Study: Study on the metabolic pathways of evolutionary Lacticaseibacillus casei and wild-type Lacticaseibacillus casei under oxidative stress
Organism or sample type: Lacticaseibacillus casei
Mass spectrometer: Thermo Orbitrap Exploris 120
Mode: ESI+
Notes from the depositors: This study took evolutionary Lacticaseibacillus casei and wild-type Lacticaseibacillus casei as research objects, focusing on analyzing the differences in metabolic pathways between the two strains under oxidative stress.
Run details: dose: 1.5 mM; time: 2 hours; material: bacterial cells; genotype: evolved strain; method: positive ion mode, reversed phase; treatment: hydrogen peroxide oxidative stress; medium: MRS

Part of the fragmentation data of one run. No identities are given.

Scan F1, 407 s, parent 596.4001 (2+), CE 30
129.0548 <0.03>,
131.0706 <0.04>,
133.0859 <0.50>,
135.1170 <0.03>,
137.0596 <0.03>,
137.1329 <0.04>,
147.1170 <0.04>,
155.0703 <0.10>,
163.1482 <0.03>,
173.0810 <0.04>,
175.0970 <0.04>,
177.1119 <0.12>,
188.1057 <0.04>,
199.0960 <0.03>,
204.1017 <0.47>,
245.2263 <0.04>,
307.2628 <1.00>,
308.2659 <0.13>,
309.2773 <0.03>,
323.1528 <0.06>,
512.3176 <0.04>,
596.4056 <0.09>

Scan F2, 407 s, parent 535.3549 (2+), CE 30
133.0860 <0.06>,
281.0507 <0.06>,
299.0604 <0.05>,
311.2943 <1.00>,
312.2979 <0.22>,
609.3124 <0.05>,
741.3875 <0.90>,
742.3903 <0.35>,
743.3870 <0.07>,
785.4130 <0.36>,
786.4200 <0.14>,
787.5186 <0.04>,
831.5427 <0.09>,
832.5487 <0.05>,
875.5706 <0.13>,
876.5748 <0.07>,
919.5930 <0.10>,
920.6014 <0.05>,
1047.6432 <0.18>,
1048.6458 <0.10>,
1051.6757 <0.15>,
1052.6772 <0.10>

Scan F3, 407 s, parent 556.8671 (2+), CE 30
133.0860 <0.18>,
177.1112 <0.05>,
307.2628 <0.10>,
311.2943 <1.00>,
312.2970 <0.17>,
653.3358 <0.06>,
785.4138 <0.92>,
786.4164 <0.25>,
789.4404 <0.20>,
790.4465 <0.06>,
829.4384 <0.30>,
830.4446 <0.09>,
831.5590 <0.06>,
833.4709 <0.08>,
875.5692 <0.12>,
876.5602 <0.05>,
919.5954 <0.14>,
920.5937 <0.06>,
963.6199 <0.10>,
1091.6704 <0.20>,
1095.7026 <0.14>,
1096.6985 <0.06>

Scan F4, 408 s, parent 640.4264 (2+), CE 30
133.0858 <0.54>,
137.0595 <0.03>,
137.1326 <0.05>,
155.0700 <0.12>,
167.1428 <0.05>,
173.0810 <0.05>,
175.0967 <0.04>,
177.1118 <0.17>,
245.2262 <0.04>,
264.2684 <0.10>,
282.2786 <0.15>,
289.2523 <0.05>,
300.2891 <0.14>,
307.2629 <1.00>,
308.2661 <0.15>,
309.2774 <0.05>,
318.2988 <0.06>,
340.3560 <0.04>,
351.2884 <0.03>,
604.6030 <0.06>,
621.5994 <0.05>,
622.6119 <0.47>

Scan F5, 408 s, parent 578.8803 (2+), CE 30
123.1165 <0.09>,
133.0859 <0.38>,
177.1116 <0.11>,
307.2632 <0.43>,
308.2654 <0.08>,
309.2787 <0.33>,
311.2942 <0.60>,
312.2986 <0.11>,
323.2947 <0.25>,
701.3925 <0.08>,
745.4171 <0.07>,
829.4398 <0.20>,
830.4406 <0.07>,
833.4705 <1.00>,
834.4756 <0.29>,
877.4968 <0.36>,
878.5032 <0.11>,
919.5958 <0.11>,
963.6179 <0.13>,
1007.6445 <0.09>,
1135.6913 <0.14>,
1139.7268 <0.10>

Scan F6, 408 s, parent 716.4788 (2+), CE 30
155.0704 <0.03>,
175.0961 <0.02>,
177.1118 <0.08>,
195.1219 <0.03>,
265.2528 <0.02>,
282.2789 <0.23>,
306.2791 <1.00>,
309.2787 <0.77>,
310.2823 <0.11>,
313.2733 <0.18>,
339.2888 <0.03>,
341.3044 <0.10>,
575.5025 <0.04>,
716.4750 <0.31>

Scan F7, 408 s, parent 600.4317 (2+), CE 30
131.0703 <0.03>,
133.0859 <0.34>,
135.1168 <0.03>,
137.1325 <0.03>,
177.1119 <0.11>,
221.1389 <0.03>,
263.2355 <0.04>,
266.1532 <0.07>,
307.2633 <0.10>,
308.2671 <0.02>,
311.2944 <1.00>,
312.2978 <0.15>,
321.1355 <0.04>,
334.1430 <0.04>,
476.3881 <0.05>,
585.4181 <0.12>,
600.4298 <0.63>,
874.4677 <0.03>,
875.4604 <0.04>,
877.4979 <0.18>,
921.5259 <0.05>,
1007.6548 <0.03>

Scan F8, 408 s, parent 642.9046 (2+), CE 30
177.1119 <0.07>,
307.2631 <0.66>,
308.2659 <0.12>,
309.2776 <0.07>,
624.5951 <0.06>,
741.3781 <0.08>,
785.4026 <0.09>,
829.4341 <0.09>,
873.4543 <0.06>,
959.5891 <0.07>,
961.5186 <1.00>,
962.5210 <0.38>,
1003.6172 <0.13>,
1004.6232 <0.06>,
1005.5438 <0.25>,
1006.5492 <0.09>,
1047.6427 <0.15>,
1048.6458 <0.08>,
1091.6699 <0.13>,
1092.6805 <0.06>,
1135.6963 <0.09>,
1136.6936 <0.06>

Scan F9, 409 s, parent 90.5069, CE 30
44.0494 <1.00>,
45.0531 <0.03>

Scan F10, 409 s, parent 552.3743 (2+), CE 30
121.1016 <0.05>,
123.1168 <0.07>,
131.0701 <0.05>,
133.0859 <0.42>,
135.1171 <0.03>,
137.1326 <0.04>,
155.0701 <0.09>,
173.0809 <0.04>,
175.0960 <0.03>,
177.1120 <0.10>,
199.0962 <0.03>,
245.2258 <0.04>,
263.2366 <0.03>,
307.2631 <0.75>,
308.2661 <0.11>,
383.1416 <0.06>,
384.1438 <0.10>,
439.2026 <0.16>,
440.2068 <0.47>,
495.2648 <0.14>,
496.2692 <1.00>,
497.2716 <0.06>

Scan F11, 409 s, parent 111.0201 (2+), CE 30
69.9936 <0.05>,
78.9989 <0.40>,
79.9968 <0.04>,
83.9967 <0.13>,
88.0042 <0.22>,
89.0021 <0.03>,
90.0079 <0.02>,
90.5069 <1.00>,
91.0090 <0.04>,
91.5046 <0.11>,
97.9995 <0.03>,
99.5121 <0.52>,
100.0139 <0.04>,
100.5098 <0.04>,
111.0201 <0.68>,
115.9640 <0.11>,
131.5335 <0.06>,
133.9744 <0.06>,
138.9800 <0.07>

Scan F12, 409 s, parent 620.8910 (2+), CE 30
133.0859 <0.26>,
177.1117 <0.06>,
307.2629 <0.65>,
308.2664 <0.11>,
309.2795 <0.05>,
602.4366 <0.08>,
697.3456 <0.06>,
741.3730 <0.07>,
785.4025 <0.08>,
829.4304 <0.06>,
915.5718 <0.06>,
917.4914 <1.00>,
918.4955 <0.28>,
959.5840 <0.11>,
961.5185 <0.29>,
962.5225 <0.09>,
1003.6198 <0.15>,
1004.6163 <0.06>,
1047.6449 <0.12>,
1048.6443 <0.07>,
1091.6674 <0.11>,
1223.7477 <0.06>

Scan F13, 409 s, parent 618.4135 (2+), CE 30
131.0702 <0.06>,
133.0859 <0.62>,
135.1165 <0.07>,
137.1324 <0.07>,
149.1317 <0.05>,
155.0704 <0.12>,
177.1120 <0.15>,
188.1070 <0.05>,
245.2265 <0.05>,
266.1536 <0.05>,
289.2510 <0.05>,
295.1199 <0.10>,
307.2630 <1.00>,
308.1277 <0.07>,
308.2667 <0.20>,
322.1419 <0.09>,
348.2547 <0.06>,
476.3863 <0.06>,
585.4179 <0.11>,
600.4358 <0.59>,
601.4373 <0.21>,
603.4589 <0.08>

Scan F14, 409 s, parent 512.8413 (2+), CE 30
109.1010 <0.06>,
123.1167 <0.04>,
133.0857 <0.19>,
307.2634 <0.09>,
311.2943 <1.00>,
312.2977 <0.14>,
697.3613 <0.89>,
698.3655 <0.23>,
701.3898 <0.10>,
741.3868 <0.50>,
742.3922 <0.15>,
745.4106 <0.08>,
787.5189 <0.10>,
831.5410 <0.16>,
832.5469 <0.06>,
875.5676 <0.16>,
876.5654 <0.05>,
919.5907 <0.05>,
1003.6182 <0.30>,
1004.6166 <0.07>,
1007.6486 <0.32>,
1008.6505 <0.13>

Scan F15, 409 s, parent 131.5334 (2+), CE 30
69.9935 <0.03>,
78.9989 <0.11>,
86.0963 <0.31>,
88.0042 <0.11>,
90.5068 <0.76>,
91.0088 <0.04>,
91.5045 <0.09>,
99.5121 <0.52>,
100.0140 <0.03>,
100.5098 <0.06>,
111.0201 <1.00>,
111.5218 <0.08>,
112.0177 <0.12>,
115.9639 <0.03>,
131.5333 <0.13>,
138.9800 <0.03>

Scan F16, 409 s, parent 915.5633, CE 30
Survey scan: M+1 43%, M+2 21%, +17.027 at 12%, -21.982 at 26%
133.0858 <0.01>,
309.2789 <0.01>,
311.2942 <0.04>,
312.2977 <0.02>,
915.5633 <1.00>

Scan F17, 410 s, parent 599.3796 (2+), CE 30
133.0871 <0.21>,
135.1168 <0.06>,
137.1325 <0.07>,
149.1327 <0.06>,
177.1124 <0.06>,
263.2366 <0.08>,
307.2631 <0.55>,
308.2668 <0.13>,
311.2944 <0.08>,
697.3563 <0.07>,
741.3730 <0.07>,
873.4656 <1.00>,
874.4684 <0.40>,
875.4717 <0.10>,
915.5692 <0.10>,
917.4904 <0.34>,
918.4967 <0.16>,
959.5879 <0.12>,
960.5926 <0.07>,
1003.6185 <0.12>,
1004.6193 <0.07>,
1047.6445 <0.10>

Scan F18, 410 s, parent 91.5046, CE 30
44.0495 <1.00>,
50.8317 <0.82>,
60.2980 <0.87>

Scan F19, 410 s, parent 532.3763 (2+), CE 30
119.0855 <0.06>,
121.1011 <0.11>,
123.1171 <0.13>,
131.0703 <0.09>,
133.0859 <1.00>,
135.1167 <0.06>,
137.1322 <0.07>,
151.1486 <0.05>,
155.0700 <0.05>,
163.1487 <0.05>,
177.1119 <0.29>,
245.2268 <0.06>,
307.2631 <0.91>,
308.2664 <0.13>,
311.2942 <0.96>,
312.2990 <0.12>,
741.3864 <0.58>,
785.4120 <0.42>,
827.5158 <0.08>,
871.5335 <0.11>,
915.5722 <0.07>,
1047.6414 <0.17>

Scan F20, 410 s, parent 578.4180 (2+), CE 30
123.1167 <0.04>,
131.0701 <0.02>,
133.0859 <0.36>,
177.1122 <0.11>,
221.1380 <0.02>,
307.2628 <0.14>,
308.2654 <0.04>,
309.2780 <0.09>,
311.2944 <1.00>,
312.2978 <0.15>,
323.2944 <0.06>,
829.4385 <0.03>,
830.4411 <0.04>,
831.4406 <0.07>,
833.4706 <0.23>,
834.4716 <0.03>,
875.4417 <0.03>,
877.4987 <0.08>,
919.5973 <0.03>,
963.6224 <0.03>,
1135.7064 <0.03>

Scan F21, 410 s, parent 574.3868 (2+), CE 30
121.1011 <0.06>,
123.1168 <0.11>,
125.0604 <0.05>,
129.0547 <0.04>,
131.0704 <0.07>,
133.0859 <0.56>,
135.1169 <0.04>,
137.1323 <0.05>,
147.1169 <0.04>,
155.0701 <0.12>,
161.1328 <0.04>,
163.1484 <0.04>,
173.0806 <0.05>,
175.0959 <0.05>,
177.1120 <0.17>,
245.2261 <0.04>,
263.2375 <0.04>,
264.2687 <0.05>,
292.2986 <0.06>,
307.2630 <1.00>,
308.2658 <0.15>,
309.2787 <0.05>

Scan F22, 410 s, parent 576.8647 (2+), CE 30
121.1009 <0.08>,
123.1168 <0.13>,
133.0859 <0.39>,
137.1327 <0.08>,
177.1121 <0.13>,
264.2691 <0.10>,
265.0448 <0.13>,
307.2628 <0.83>,
308.2664 <0.16>,
311.2940 <0.07>,
334.2399 <0.14>,
352.2517 <0.14>,
829.4390 <1.00>,
830.4421 <0.31>,
871.5450 <0.08>,
873.4651 <0.49>,
874.4659 <0.16>,
915.5630 <0.10>,
959.5903 <0.12>,
1003.6169 <0.11>,
1135.6976 <0.13>,
1136.7026 <0.07>

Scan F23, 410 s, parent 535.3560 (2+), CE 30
133.0858 <0.15>,
281.0517 <0.10>,
299.0614 <0.09>,
307.2632 <0.41>,
311.2943 <0.43>,
312.2974 <0.08>,
741.3879 <0.37>,
742.3936 <0.11>,
745.4183 <1.00>,
746.4225 <0.35>,
747.4219 <0.07>,
785.4146 <0.16>,
789.4443 <0.54>,
790.4501 <0.25>,
831.5377 <0.10>,
875.5723 <0.13>,
919.5963 <0.14>,
920.5942 <0.07>,
1047.6398 <0.20>,
1048.6497 <0.10>,
1051.6774 <0.24>,
1052.6736 <0.13>

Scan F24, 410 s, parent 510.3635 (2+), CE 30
109.1013 <0.18>,
123.1165 <0.09>,
131.0705 <0.04>,
133.0860 <0.80>,
155.0697 <0.07>,
177.1119 <0.27>,
245.2260 <0.06>,
263.2374 <0.05>,
283.1742 <0.10>,
307.2633 <0.50>,
308.2671 <0.06>,
311.2946 <1.00>,
312.2977 <0.14>,
510.3595 <0.05>,
697.3607 <0.53>,
698.3676 <0.05>,
741.3877 <0.39>,
783.4888 <0.06>,
827.5108 <0.09>,
871.5396 <0.07>,
1003.6116 <0.22>,
1004.6187 <0.06>

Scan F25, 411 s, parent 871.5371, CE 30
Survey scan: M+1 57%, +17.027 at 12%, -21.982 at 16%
133.0858 <0.01>,
309.2783 <0.02>,
311.2941 <0.02>,
312.2975 <0.01>,
871.5376 <1.00>

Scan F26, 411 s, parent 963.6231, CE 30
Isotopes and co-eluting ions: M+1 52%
107.0611 <0.01>,
107.0714 <0.05>,
963.6207 <1.00>

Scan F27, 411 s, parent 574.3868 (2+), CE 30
123.1168 <0.11>,
133.0859 <0.34>,
177.1121 <0.08>,
264.2701 <0.05>,
307.2630 <0.76>,
308.2662 <0.09>,
334.2411 <0.08>,
352.2516 <0.10>,
576.4153 <0.09>,
576.5083 <0.10>,
653.3248 <0.05>,
697.3561 <0.07>,
741.3705 <0.05>,
829.4391 <1.00>,
830.4423 <0.12>,
871.5370 <0.07>,
873.4656 <0.45>,
874.4713 <0.06>,
915.5619 <0.14>,
959.5908 <0.15>,
1003.6116 <0.10>,
1135.6934 <0.14>

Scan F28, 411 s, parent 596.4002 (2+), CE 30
125.0603 <0.03>,
129.0546 <0.04>,
131.0706 <0.06>,
133.0859 <0.51>,
137.1325 <0.05>,
147.1168 <0.03>,
149.1324 <0.03>,
151.1484 <0.03>,
155.0705 <0.12>,
173.0809 <0.04>,
175.0964 <0.06>,
177.1120 <0.13>,
199.0963 <0.03>,
204.1021 <0.14>,
217.1067 <0.03>,
245.2263 <0.06>,
263.2368 <0.03>,
289.2520 <0.03>,
307.2630 <1.00>,
308.2665 <0.13>,
309.2781 <0.04>,
596.4038 <0.03>

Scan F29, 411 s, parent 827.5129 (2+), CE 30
165.1134 <0.02>,
184.0734 <0.01>,
262.2535 <0.01>,
309.2786 <0.04>,
310.2826 <0.01>,
311.2937 <0.01>,
827.5120 <1.00>

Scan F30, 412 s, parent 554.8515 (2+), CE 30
121.1009 <0.05>,
123.1168 <0.08>,
133.0859 <0.23>,
307.2630 <0.54>,
308.2663 <0.14>,
311.2941 <0.06>,
653.3259 <0.05>,
697.3487 <0.05>,
785.4131 <1.00>,
786.4163 <0.36>,
787.4202 <0.09>,
827.5141 <0.06>,
829.4396 <0.52>,
830.4429 <0.23>,
871.5383 <0.11>,
872.5403 <0.05>,
915.5618 <0.16>,
916.5707 <0.08>,
959.5925 <0.13>,
960.5962 <0.06>,
1091.6665 <0.16>,
1092.6700 <0.09>

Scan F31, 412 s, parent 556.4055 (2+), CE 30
121.1012 <0.04>,
123.1169 <0.06>,
133.0858 <0.48>,
177.1116 <0.14>,
307.2628 <0.34>,
308.2653 <0.05>,
311.2943 <1.00>,
312.2974 <0.21>,
657.3641 <0.04>,
785.4098 <0.05>,
787.4269 <0.04>,
788.4217 <0.04>,
789.4445 <0.61>,
790.4464 <0.17>,
833.4713 <0.26>,
834.4791 <0.09>,
875.5720 <0.06>,
919.5927 <0.07>,
963.6248 <0.05>,
1091.6691 <0.32>,
1092.6769 <0.06>,
1095.6880 <0.05>

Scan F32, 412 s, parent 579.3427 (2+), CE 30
123.1168 <0.01>,
133.0858 <0.11>,
134.0892 <0.01>,
177.0546 <0.02>,
177.1119 <0.04>,
195.0650 <0.01>,
221.1378 <0.01>,
307.2633 <0.07>,
308.2654 <0.01>,
309.2774 <0.02>,
311.2941 <0.30>,
312.2973 <0.13>,
313.3026 <0.01>,
579.3418 <1.00>,
829.4470 <0.01>,
833.4711 <0.10>,
834.4762 <0.04>,
877.4913 <0.03>,
878.4980 <0.01>,
963.6125 <0.01>,
1135.6941 <0.09>,
1136.6985 <0.04>

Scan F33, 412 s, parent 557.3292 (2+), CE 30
123.1166 <0.02>,
133.0858 <0.11>,
134.0892 <0.01>,
177.1118 <0.03>,
307.2629 <0.12>,
308.2657 <0.02>,
311.2945 <0.20>,
312.2977 <0.11>,
557.3294 <1.00>,
657.3682 <0.01>,
789.4442 <0.17>,
790.4495 <0.06>,
791.4536 <0.01>,
833.4703 <0.08>,
834.4791 <0.03>,
875.5695 <0.02>,
919.5911 <0.02>,
963.6245 <0.01>,
1091.6698 <0.16>,
1092.6702 <0.08>,
1095.7010 <0.02>,
1096.7095 <0.01>

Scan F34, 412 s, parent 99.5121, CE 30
58.0290 <0.62>,
69.0335 <1.00>,
83.0854 <0.82>,
92.9338 <0.37>

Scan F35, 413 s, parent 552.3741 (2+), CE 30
119.0856 <0.04>,
121.1011 <0.07>,
123.1169 <0.11>,
131.0703 <0.05>,
133.0859 <0.64>,
135.1169 <0.06>,
137.1320 <0.05>,
149.1326 <0.04>,
155.0699 <0.14>,
161.1329 <0.04>,
173.0811 <0.04>,
177.1120 <0.17>,
199.0968 <0.04>,
245.2259 <0.08>,
263.2370 <0.05>,
307.2629 <1.00>,
308.2662 <0.14>,
384.1438 <0.04>,
439.2045 <0.06>,
440.2056 <0.19>,
495.2669 <0.07>,
496.2691 <0.41>

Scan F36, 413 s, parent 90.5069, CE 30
44.0495 <1.00>,
67.0124 <0.02>,
72.0807 <0.03>

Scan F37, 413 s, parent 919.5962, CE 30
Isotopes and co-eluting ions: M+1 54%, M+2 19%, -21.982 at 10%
919.1086 <0.01>,
919.5945 <1.00>,
919.9774 <0.01>,
920.0742 <0.01>

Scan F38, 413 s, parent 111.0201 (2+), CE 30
69.9936 <0.06>,
78.9989 <0.39>,
79.9966 <0.06>,
83.9967 <0.11>,
88.0042 <0.19>,
89.0021 <0.02>,
90.5069 <1.00>,
91.0090 <0.05>,
91.5046 <0.14>,
97.9997 <0.03>,
99.5122 <0.53>,
100.0139 <0.04>,
100.5097 <0.07>,
111.0201 <0.60>,
115.9640 <0.11>,
131.5333 <0.06>,
133.9747 <0.05>,
138.9801 <0.07>

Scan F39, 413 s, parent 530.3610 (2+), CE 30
111.0441 <0.13>,
121.1012 <0.08>,
123.1167 <0.12>,
125.0597 <0.05>,
129.0547 <0.04>,
131.0704 <0.07>,
133.0859 <0.62>,
135.1169 <0.07>,
137.1323 <0.05>,
147.1164 <0.05>,
149.1326 <0.05>,
155.0701 <0.17>,
161.1327 <0.04>,
173.0808 <0.06>,
177.1119 <0.17>,
199.0967 <0.04>,
245.2267 <0.08>,
263.2371 <0.06>,
289.2520 <0.04>,
307.2628 <1.00>,
308.2668 <0.14>,
309.2769 <0.05>

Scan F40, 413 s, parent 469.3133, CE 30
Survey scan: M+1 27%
89.0596 <0.01>,
469.3130 <1.00>

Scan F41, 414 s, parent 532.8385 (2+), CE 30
121.1012 <0.05>,
123.1166 <0.07>,
133.0861 <0.16>,
307.2629 <0.47>,
308.2666 <0.11>,
565.2845 <0.05>,
609.3062 <0.06>,
653.3325 <0.05>,
741.3874 <1.00>,
742.3906 <0.37>,
743.3929 <0.07>,
783.4904 <0.05>,
785.4131 <0.73>,
786.4164 <0.28>,
787.4188 <0.06>,
827.5137 <0.09>,
871.5394 <0.15>,
872.5376 <0.07>,
915.5633 <0.13>,
916.5668 <0.06>,
1047.6427 <0.27>,
1048.6492 <0.17>

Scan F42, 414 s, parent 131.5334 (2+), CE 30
69.9935 <0.03>,
78.9989 <0.10>,
86.0963 <0.29>,
88.0042 <0.12>,
90.5068 <0.66>,
91.0088 <0.03>,
91.5045 <0.08>,
99.5121 <0.52>,
100.0140 <0.03>,
100.5097 <0.06>,
111.0201 <1.00>,
111.5218 <0.09>,
112.0177 <0.12>,
115.9640 <0.03>,
131.5333 <0.13>,
133.9744 <0.02>,
138.9798 <0.03>

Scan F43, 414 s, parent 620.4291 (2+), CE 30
131.0705 <0.05>,
133.0859 <0.72>,
135.1171 <0.05>,
137.1326 <0.05>,
147.1169 <0.04>,
149.1326 <0.04>,
163.1481 <0.05>,
167.1433 <0.05>,
175.0962 <0.04>,
177.1121 <0.25>,
245.2256 <0.04>,
264.2687 <0.08>,
282.2791 <0.04>,
289.2525 <0.04>,
307.2629 <1.00>,
308.2669 <0.16>,
309.2787 <0.08>,
528.4854 <0.04>,
587.4264 <0.05>,
602.4371 <0.19>,
605.4710 <0.05>,
917.4916 <0.10>

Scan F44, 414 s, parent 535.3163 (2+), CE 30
123.1166 <0.02>,
133.0861 <0.08>,
149.0445 <0.01>,
177.1121 <0.03>,
281.0513 <0.03>,
299.0616 <0.03>,
307.2629 <0.13>,
308.2657 <0.02>,
311.2941 <0.12>,
312.2985 <0.05>,
415.0340 <0.01>,
535.3158 <1.00>,
745.4192 <0.22>,
746.4236 <0.08>,
789.4440 <0.12>,
790.4509 <0.05>,
875.5709 <0.02>,
919.5936 <0.02>,
1047.6437 <0.27>,
1048.6477 <0.13>,
1051.6764 <0.03>,
1052.6892 <0.02>

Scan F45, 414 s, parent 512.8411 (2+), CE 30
109.1010 <0.18>,
121.1010 <0.08>,
123.1163 <0.10>,
133.0860 <0.34>,
177.1117 <0.08>,
245.2267 <0.07>,
307.2629 <0.52>,
308.2658 <0.06>,
311.2941 <0.14>,
697.3600 <0.11>,
701.3923 <1.00>,
702.3953 <0.26>,
741.3929 <0.07>,
745.4189 <0.82>,
746.4239 <0.24>,
787.5095 <0.09>,
831.5380 <0.11>,
875.5742 <0.08>,
1003.6182 <0.85>,
1004.6208 <0.18>,
1007.6487 <0.31>,
1008.6555 <0.15>

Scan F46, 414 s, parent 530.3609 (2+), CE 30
121.1011 <0.06>,
123.1168 <0.09>,
133.0860 <0.25>,
161.1325 <0.04>,
177.1121 <0.07>,
263.2370 <0.04>,
307.2630 <0.60>,
308.2670 <0.08>,
521.2574 <0.04>,
532.3872 <0.09>,
609.3102 <0.06>,
653.3307 <0.05>,
741.3871 <1.00>,
742.3883 <0.10>,
785.4133 <0.74>,
786.4108 <0.09>,
827.5092 <0.11>,
871.5377 <0.14>,
915.5621 <0.14>,
959.5871 <0.04>,
1047.6436 <0.30>,
1048.6414 <0.07>

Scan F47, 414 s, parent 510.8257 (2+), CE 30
107.0857 <0.06>,
109.1012 <0.19>,
121.1013 <0.06>,
123.1168 <0.10>,
133.0859 <0.48>,
177.1123 <0.13>,
245.2267 <0.06>,
263.2370 <0.09>,
307.2628 <0.67>,
308.2654 <0.09>,
521.2581 <0.06>,
697.3610 <1.00>,
698.3635 <0.26>,
741.3873 <0.96>,
742.3924 <0.28>,
783.4890 <0.09>,
827.5098 <0.18>,
828.5143 <0.07>,
871.5361 <0.18>,
872.5336 <0.07>,
1003.6160 <0.47>,
1004.6213 <0.21>

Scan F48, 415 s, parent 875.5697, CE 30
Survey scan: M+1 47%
875.1224 <0.01>,
875.2112 <0.01>,
875.5684 <1.00>,
876.0199 <0.01>

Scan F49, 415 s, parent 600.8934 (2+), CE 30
133.0861 <0.25>,
133.1012 <0.09>,
135.1168 <0.14>,
149.1323 <0.10>,
177.1116 <0.09>,
263.2366 <0.10>,
266.1532 <0.11>,
307.2630 <0.51>,
321.1352 <0.09>,
334.1440 <0.08>,
476.3870 <0.10>,
585.4172 <0.20>,
586.4229 <0.12>,
701.3938 <0.09>,
745.4215 <0.09>,
877.4977 <1.00>,
878.4987 <0.33>,
921.5233 <0.29>,
922.5285 <0.13>,
963.6198 <0.12>,
1007.6494 <0.12>,
1051.6697 <0.08>

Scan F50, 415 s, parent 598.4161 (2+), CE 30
131.0704 <0.07>,
133.0859 <0.82>,
134.0897 <0.05>,
135.1169 <0.10>,
137.1321 <0.08>,
147.1169 <0.06>,
149.1323 <0.07>,
151.1475 <0.06>,
161.1324 <0.08>,
163.1480 <0.06>,
175.0966 <0.05>,
175.1476 <0.05>,
177.1119 <0.22>,
189.1638 <0.04>,
245.2252 <0.07>,
263.2367 <0.13>,
289.2517 <0.05>,
307.2630 <1.00>,
308.2663 <0.18>,
309.2759 <0.07>,
543.4766 <0.08>,
873.4649 <0.11>

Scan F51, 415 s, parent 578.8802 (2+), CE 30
123.1168 <0.06>,
133.0860 <0.23>,
177.1119 <0.08>,
307.2630 <0.47>,
308.2663 <0.09>,
311.2943 <0.35>,
312.2976 <0.05>,
613.3447 <0.05>,
657.3672 <0.07>,
701.3893 <0.09>,
745.4194 <0.06>,
833.4708 <1.00>,
834.4750 <0.31>,
875.5748 <0.08>,
877.4965 <0.44>,
878.5012 <0.14>,
919.5925 <0.11>,
920.6031 <0.06>,
963.6201 <0.11>,
964.6284 <0.05>,
1007.6513 <0.09>,
1139.7235 <0.09>

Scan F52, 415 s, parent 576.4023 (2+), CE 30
121.1012 <0.07>,
123.1168 <0.13>,
131.0706 <0.08>,
133.0859 <0.86>,
135.1164 <0.06>,
137.1325 <0.08>,
151.1482 <0.06>,
175.0972 <0.05>,
177.1119 <0.24>,
221.1381 <0.05>,
245.2268 <0.05>,
263.2368 <0.05>,
264.2687 <0.08>,
265.0446 <0.13>,
307.2630 <1.00>,
308.2659 <0.17>,
309.2743 <0.05>,
334.2411 <0.11>,
352.2511 <0.13>,
576.4071 <0.12>,
829.4394 <0.13>,
873.4634 <0.09>

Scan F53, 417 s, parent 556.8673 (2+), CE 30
123.1168 <0.06>,
133.0859 <0.29>,
177.1121 <0.10>,
307.2630 <0.41>,
308.2645 <0.07>,
311.2944 <0.55>,
312.2974 <0.11>,
613.3428 <0.06>,
657.3676 <0.06>,
701.3903 <0.06>,
789.4449 <1.00>,
790.4474 <0.27>,
831.5481 <0.05>,
833.4701 <0.49>,
834.4736 <0.16>,
875.5714 <0.09>,
876.5753 <0.04>,
919.5973 <0.10>,
920.6074 <0.04>,
963.6232 <0.06>,
1095.6989 <0.12>,
1096.6948 <0.05>

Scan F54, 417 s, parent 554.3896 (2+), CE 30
117.0913 <0.04>,
119.0854 <0.06>,
121.1011 <0.06>,
123.1168 <0.11>,
131.0706 <0.08>,
133.0859 <1.00>,
134.0895 <0.05>,
135.1172 <0.05>,
137.1330 <0.06>,
147.1172 <0.05>,
149.1328 <0.05>,
161.1325 <0.04>,
175.0966 <0.05>,
177.1120 <0.29>,
245.2256 <0.08>,
263.2370 <0.04>,
289.2536 <0.04>,
307.2630 <0.98>,
308.2669 <0.20>,
309.2752 <0.05>,
785.4155 <0.09>,
829.4449 <0.05>

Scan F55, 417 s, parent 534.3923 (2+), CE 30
121.1012 <0.02>,
123.1167 <0.03>,
131.0700 <0.03>,
133.0859 <0.34>,
137.1323 <0.02>,
175.0969 <0.02>,
177.1121 <0.10>,
221.1382 <0.02>,
307.2629 <0.13>,
311.2943 <1.00>,
312.2979 <0.15>,
613.3361 <0.03>,
657.3676 <0.02>,
745.4186 <0.37>,
746.4236 <0.04>,
789.4443 <0.21>,
831.5430 <0.03>,
875.5728 <0.03>,
919.5964 <0.04>,
1051.6772 <0.07>

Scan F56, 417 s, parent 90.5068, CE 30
44.0495 <1.00>

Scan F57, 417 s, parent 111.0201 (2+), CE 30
69.9936 <0.06>,
78.9989 <0.43>,
79.9967 <0.08>,
83.9967 <0.14>,
84.9944 <0.03>,
88.0042 <0.25>,
89.0019 <0.05>,
90.5069 <1.00>,
91.0089 <0.06>,
91.5046 <0.15>,
97.9996 <0.04>,
99.5121 <0.57>,
100.0140 <0.04>,
100.5098 <0.07>,
111.0201 <0.69>,
115.9640 <0.12>,
131.5334 <0.06>,
133.9746 <0.06>,
138.9799 <0.09>

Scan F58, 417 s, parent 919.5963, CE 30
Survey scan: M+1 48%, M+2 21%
918.5747 <0.02>,
919.1061 <0.01>,
919.5937 <1.00>,
919.9777 <0.01>,
920.0726 <0.01>

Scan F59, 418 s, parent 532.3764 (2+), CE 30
119.0856 <0.04>,
121.1013 <0.08>,
123.1169 <0.09>,
131.0705 <0.09>,
133.0859 <0.96>,
134.0894 <0.06>,
135.1168 <0.06>,
137.1319 <0.07>,
147.1171 <0.06>,
149.1325 <0.05>,
161.1324 <0.05>,
163.1487 <0.04>,
175.0963 <0.05>,
177.1120 <0.27>,
221.1380 <0.04>,
245.2251 <0.07>,
263.2371 <0.07>,
307.2631 <1.00>,
308.2661 <0.19>,
309.2773 <0.05>,
741.3834 <0.08>,
785.4108 <0.05>

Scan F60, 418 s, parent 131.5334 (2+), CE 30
69.9936 <0.03>,
78.9989 <0.12>,
86.0964 <0.35>,
88.0042 <0.11>,
90.5068 <0.75>,
91.0089 <0.04>,
91.5046 <0.10>,
99.5121 <0.52>,
100.0139 <0.03>,
100.5098 <0.08>,
111.0201 <1.00>,
111.5218 <0.08>,
112.0178 <0.14>,
115.9640 <0.03>,
131.5334 <0.12>,
133.9745 <0.02>,
138.9799 <0.04>

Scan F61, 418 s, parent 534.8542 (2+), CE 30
123.1168 <0.07>,
133.0859 <0.22>,
177.1119 <0.08>,
281.0500 <0.06>,
307.2630 <0.36>,
308.2669 <0.08>,
311.2943 <0.33>,
312.2981 <0.18>,
613.3374 <0.06>,
657.3663 <0.06>,
745.4189 <1.00>,
746.4216 <0.37>,
747.4241 <0.06>,
789.4453 <0.62>,
790.4488 <0.24>,
791.4491 <0.05>,
831.5465 <0.08>,
875.5684 <0.09>,
876.5755 <0.05>,
919.5910 <0.06>,
1051.6754 <0.15>,
1052.6726 <0.11>

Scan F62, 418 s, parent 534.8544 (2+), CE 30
133.0859 <0.04>,
149.0452 <0.05>,
281.0509 <0.10>,
299.0622 <0.09>,
307.2628 <0.03>,
311.2945 <0.42>,
312.2983 <0.07>,
322.0763 <0.03>,
415.0359 <0.05>,
537.3325 <1.00>,
537.8337 <0.14>,
745.4191 <0.35>,
746.4227 <0.10>,
747.4153 <0.03>,
789.4437 <0.13>,
790.4502 <0.04>,
835.5726 <0.03>,
879.5993 <0.03>,
923.6231 <0.03>,
1051.6759 <0.18>,
1052.6760 <0.03>,
1055.7041 <0.04>

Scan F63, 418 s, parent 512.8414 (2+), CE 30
109.1013 <0.13>,
121.1011 <0.06>,
123.1169 <0.07>,
133.0860 <0.37>,
177.1119 <0.10>,
245.2266 <0.04>,
307.2631 <0.33>,
308.2672 <0.05>,
311.2943 <0.73>,
312.2975 <0.16>,
569.3133 <0.06>,
701.3926 <1.00>,
702.3956 <0.26>,
745.4188 <0.79>,
746.4218 <0.23>,
787.5178 <0.05>,
831.5464 <0.07>,
832.5506 <0.04>,
875.5715 <0.07>,
1003.6125 <0.04>,
1007.6482 <0.30>,
1008.6498 <0.14>
